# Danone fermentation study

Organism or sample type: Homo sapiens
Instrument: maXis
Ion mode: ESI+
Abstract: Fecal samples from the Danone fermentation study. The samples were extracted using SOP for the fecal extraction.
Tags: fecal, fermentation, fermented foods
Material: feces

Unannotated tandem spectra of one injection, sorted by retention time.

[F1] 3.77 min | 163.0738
strong (>30%): 105.033 163.076
medium (5-30%): 95.041 107.052 109.066 120.088 134.978 140.031 140.181 151.064 152.024

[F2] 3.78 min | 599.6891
strong (>30%): 365.133
medium (5-30%): 82.024 102.068 123.044 123.077 148.038 151.115 167.071 168.112 226.134 233.033 237.013 262.121 263.096 265.119 282.185 287.165 349.203 363.179 366.139 369.094 387.296 389.262 397.247 414.974 417.157 458.273 465.045 475.122 483.051 507.938 517.285 523.823 555.090 570.543 599.689

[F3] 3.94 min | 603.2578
strong (>30%): 365.135
medium (5-30%): 261.109 366.140
weak (<5%): 337.101 365.062 367.141

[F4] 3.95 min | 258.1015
strong (>30%): 215.021 258.101
medium (5-30%): 105.033 160.990 163.075 164.077 178.999 197.012 197.083 206.089
weak (<5%): 103.075 106.041 117.055 117.093 118.096 125.051 133.018 136.068 145.068 154.075 165.078 165.993 177.067 182.992 191.057 198.016 198.083 202.015 207.050 209.067 210.068 218.068 233.035 239.139 240.133 249.106

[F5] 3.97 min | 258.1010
strong (>30%): 215.025 258.102
medium (5-30%): 105.034 117.090 118.092 145.067 160.990 163.074 164.079 179.002 191.056 197.012 197.082 206.089 209.070 239.127 240.126
weak (<5%): 77.037 106.037 116.997 136.063 160.944 165.079 166.056 173.047 186.071 198.025 198.078 199.030 207.082 211.072 214.992 216.023 233.027 241.136 255.051

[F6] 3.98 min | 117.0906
strong (>30%): 74.937 76.936 94.944 117.089

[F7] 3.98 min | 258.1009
strong (>30%): 105.033 163.074 164.078 197.013 215.023 258.099
medium (5-30%): 106.033 117.064 117.091 118.093 139.070 154.071 160.992 166.060 178.061 179.002 179.780 197.081 197.250 206.092 222.101 238.080 240.129
weak (<5%): 96.996 151.029 180.996 187.024 198.006 199.152 203.010 206.065 209.070 240.086

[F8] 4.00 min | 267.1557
strong (>30%): 267.154
medium (5-30%): 99.987 105.032 128.953 132.971 136.086 147.043 147.080 147.115 154.017 161.026 163.109 213.973 222.193 225.027 225.079 231.098 242.978 246.054 253.016 261.112
weak (<5%): 249.153

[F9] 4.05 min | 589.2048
strong (>30%): 275.088 337.103
medium (5-30%): 139.072 153.082 178.117 183.101 191.102 211.064 220.938 224.014 229.073 234.081 244.926 248.081 251.111 261.106 263.162 276.090 338.110 350.210 353.198 353.230 356.168 382.126 391.067 426.087 434.170 476.963 496.222 518.834 546.177 552.238 562.946 564.102 586.264 587.260

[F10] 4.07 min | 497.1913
strong (>30%): 261.109
medium (5-30%): 117.074 149.063 259.103 262.113 267.047 437.168 444.956 494.320
weak (<5%): 115.033 134.972 139.076 156.090 166.088 170.039 209.113 229.011 240.094 244.105 268.159 280.129 291.199 302.128 314.251 334.095 335.143 375.046 410.061 419.133 430.975 433.240 447.119 465.230 471.178 473.523 495.003

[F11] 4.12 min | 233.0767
strong (>30%): 233.078
weak (<5%): 77.040 91.054 116.976 125.089 148.076 149.055 160.992 162.064 173.096 182.039 197.014 200.106 205.040 212.082 214.955 215.020 219.094 225.148

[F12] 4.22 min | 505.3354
strong (>30%): 505.338
medium (5-30%): 101.062 105.046 109.095 149.987 192.063 204.975 208.919 216.984 224.071 228.129 236.894 240.200 277.952 292.103 302.118 323.030 325.915 349.156 365.131 380.946 386.115 389.264 403.973 419.218 429.926 431.508 445.233 446.950 447.099 459.903 467.224 476.731 488.300
weak (<5%): 127.998 257.160

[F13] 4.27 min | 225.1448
strong (>30%): 225.145
medium (5-30%): 96.081 105.034 109.064 109.101 110.068 113.098 119.061 120.089 143.124 153.066 165.101 170.062 189.050 191.222 192.008 201.048 201.985 206.992 209.003 209.147 217.074
weak (<5%): 161.966

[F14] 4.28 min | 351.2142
strong (>30%): 351.211
medium (5-30%): 105.033 107.050 139.016 154.015 167.114 171.104 185.029 192.975 196.974 214.928 221.935 235.132 241.078 245.888 248.936 260.125 264.891 275.036 279.161 283.154 285.065 291.145 298.055 317.199 333.205 334.302 342.001 349.188

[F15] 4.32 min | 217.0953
strong (>30%): 105.034 140.998 151.938 179.006 184.094 204.052 205.050 215.022
medium (5-30%): 118.919 136.930 137.045 158.996 159.116 160.985 173.138 193.079 199.167 199.997

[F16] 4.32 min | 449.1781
strong (>30%): 449.174
medium (5-30%): 123.042 184.096 186.079 189.125 193.123 198.968 221.076 229.076 233.076 245.007 250.189 251.073 255.773 255.989 271.052 272.891 279.147 285.110 289.030 324.146 329.167 333.090 333.249 351.213 367.161 371.200 387.060 408.056 414.319 425.139 426.124 429.129 431.263 433.147 447.279

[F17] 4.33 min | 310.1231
strong (>30%): 100.020 116.015 118.032 166.956 310.122
medium (5-30%): 77.032 102.015 117.998 127.035 127.112 130.032 139.048 151.117 153.046 156.049 161.960 167.030 180.044 184.968 189.112 195.117 198.000 199.077 207.050 209.073 223.021 225.081 236.094 254.031 254.064 268.034 277.178 279.079 291.106 291.186 308.182

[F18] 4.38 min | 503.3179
strong (>30%): 503.318
medium (5-30%): 81.068 82.945 95.089 99.081 104.886 125.056 131.090 143.090 144.093 150.060 155.010 172.017 177.054 185.073 191.102 201.124 214.101 233.076 263.167 268.950 276.996 317.967 319.117 321.041 366.128 386.264 386.872 406.761 414.004 428.258 465.251 476.169 487.334 500.674 501.336

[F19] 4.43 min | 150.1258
strong (>30%): 150.127
medium (5-30%): 105.034
weak (<5%): 78.041 106.039 122.020 134.094 135.102

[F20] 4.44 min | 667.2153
strong (>30%): 337.104 353.099
medium (5-30%): 338.103 354.104
weak (<5%): 355.106

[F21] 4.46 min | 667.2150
strong (>30%): 337.102 353.098
medium (5-30%): 338.104 354.104

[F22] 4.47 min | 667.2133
strong (>30%): 337.104 353.100
medium (5-30%): 338.113 354.102
weak (<5%): 355.106

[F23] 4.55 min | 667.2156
strong (>30%): 337.103 338.107 353.099
medium (5-30%): 335.185 354.107
weak (<5%): 141.069 283.150 337.047 338.066 353.023 356.910 410.980 478.557 489.209 566.082

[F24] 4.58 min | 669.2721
strong (>30%): 609.256 669.265
medium (5-30%): 119.088 141.068 146.060 151.074 169.103 183.127 223.106 229.150 264.981 267.121 287.162 300.168 309.155 320.964 337.109 346.010 353.106 354.105 355.152 393.190 430.158 479.221 489.200 490.332 529.014 549.229 550.236 553.288 603.996 610.199 610.247 614.522 639.634 660.990

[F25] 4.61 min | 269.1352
strong (>30%): 269.138
medium (5-30%): 105.032 113.101 121.101 123.083 142.947 145.104 167.074 186.038 208.999 217.045 223.073 226.981 228.124 231.059 231.950 246.994 248.100 249.005 252.209
weak (<5%): 125.090 233.003

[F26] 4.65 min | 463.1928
strong (>30%): 463.191
medium (5-30%): 347.111
weak (<5%): 91.057 125.056 143.109 148.118 149.023 149.051 165.008 177.091 199.112 220.173 243.017 249.114 275.206 277.097 286.151 291.177 301.034 335.059 348.054 348.113 351.132 352.170 358.917 400.143 409.228 420.020 423.447 427.303 446.258 455.906 460.260 461.182 461.243 461.298

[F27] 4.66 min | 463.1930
strong (>30%): 463.193
medium (5-30%): 79.057 131.006 139.069 198.023 207.058 213.103 219.186 227.036 243.085 243.140 245.145 261.116 280.252 308.219 311.022 347.111 354.242 362.266 371.214 387.253 429.322 438.843 444.295 461.675
weak (<5%): 143.985 149.022 223.034 256.978 267.166 295.215 341.157 363.263 368.165 383.991 403.202

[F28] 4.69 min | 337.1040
strong (>30%): 337.104
medium (5-30%): 335.220
weak (<5%): 163.055 236.124 269.130 270.130 280.988 286.138 313.195 320.143

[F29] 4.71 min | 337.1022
strong (>30%): 337.104
medium (5-30%): 335.221
weak (<5%): 99.079 123.039 129.082 133.065 203.931 220.055 222.107 230.074 240.963 269.136 283.011 290.214 317.204 318.211 327.296

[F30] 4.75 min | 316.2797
strong (>30%): 149.059
medium (5-30%): 105.033 149.028 150.062 151.065
weak (<5%): 106.037

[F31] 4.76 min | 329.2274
strong (>30%): 329.232
medium (5-30%): 98.985 110.066 120.076 128.059 149.061 165.058 181.126 182.154 192.022 232.115 248.910 251.998 265.214 270.136 287.015 295.142 295.247 307.007 327.255
weak (<5%): 106.039 107.001 131.084 144.998 174.992 208.143 214.991 216.910 222.946 252.999 261.106 271.104 275.197 288.972 293.083 294.212

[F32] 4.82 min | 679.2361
strong (>30%): 337.102 365.134
medium (5-30%): 195.115 222.846 338.110 366.142 465.227 487.275 677.354
weak (<5%): 145.095 164.027 165.041 172.078 209.065 216.980 236.975 249.154 261.008 265.144 268.918 293.159 298.093 341.059 363.224 364.003 365.878 366.180 367.143 377.235 436.355 474.922 515.413 571.371 607.112 676.413 677.433

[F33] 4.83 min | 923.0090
strong (>30%): 677.976 789.991 923.015
medium (5-30%): 229.919 247.932 250.912 319.933 321.930 339.938 433.948 453.944 545.953 565.964 678.976 790.996
weak (<5%): 175.990 232.919 245.938 246.919 249.900 256.969 259.935 299.924 341.936 411.941 431.951 434.947 451.957 543.956 563.967 655.974 657.973 675.985 676.980 769.985 808.001

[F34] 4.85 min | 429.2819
strong (>30%): 429.288
medium (5-30%): 103.048 107.085 123.041 135.001 143.047 143.109 151.067 167.036 191.159 207.173 215.025 269.139 269.978 295.190 313.064 317.035 326.189 332.146 358.678 370.190 377.184 384.855 387.231 392.477 408.696 414.338 427.073
weak (<5%): 189.011 249.124 266.902 385.056

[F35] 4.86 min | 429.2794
strong (>30%): 429.283
medium (5-30%): 125.096 133.064 149.063 158.965 161.064 163.071 163.990 195.973 208.051 233.084 261.143 263.075 283.168 289.139 291.158 299.159 314.917 319.044 377.163 385.885 391.282 407.063 410.258 427.309
weak (<5%): 313.163 380.926 387.228 405.795 425.482

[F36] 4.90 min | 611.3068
strong (>30%): 611.306
medium (5-30%): 189.095 277.102 292.150 303.114 423.195 442.210 476.102 572.021
weak (<5%): 86.097 154.939 171.919 181.040 182.008 227.120 245.022 297.162 301.141 365.205 373.138 379.123 381.176 390.984 421.265 424.202 431.220 432.102 434.357 469.058 494.114 517.218 526.198 532.031 540.055 557.712 606.433

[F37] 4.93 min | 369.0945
strong (>30%): 217.048 369.091
medium (5-30%): 105.034 149.060 218.046 367.141
weak (<5%): 99.121 251.121 282.120 315.674 343.843 367.335

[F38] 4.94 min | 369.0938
strong (>30%): 149.060 217.046 369.091
medium (5-30%): 150.072 218.049 229.149 299.981 349.327 367.140
weak (<5%): 105.037 127.111 149.017 151.077 159.032 164.928 185.169 186.092 189.047 197.052 219.050 235.061 239.069 241.102 254.893 254.963 266.860 271.909 349.193 351.096 367.280

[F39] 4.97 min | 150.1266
strong (>30%): 150.127
medium (5-30%): 135.102
weak (<5%): 105.032 105.067 120.083 134.100 135.076

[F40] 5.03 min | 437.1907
strong (>30%): 437.192
medium (5-30%): 101.058 123.079 129.056 217.099 237.163 308.076 345.374 435.270
weak (<5%): 166.090 184.041 203.140 223.105 225.842 249.107 288.918 296.818 296.888 320.868 339.114 353.226 371.087 391.100 393.133 400.094 401.267 412.102 417.198 419.253 421.269
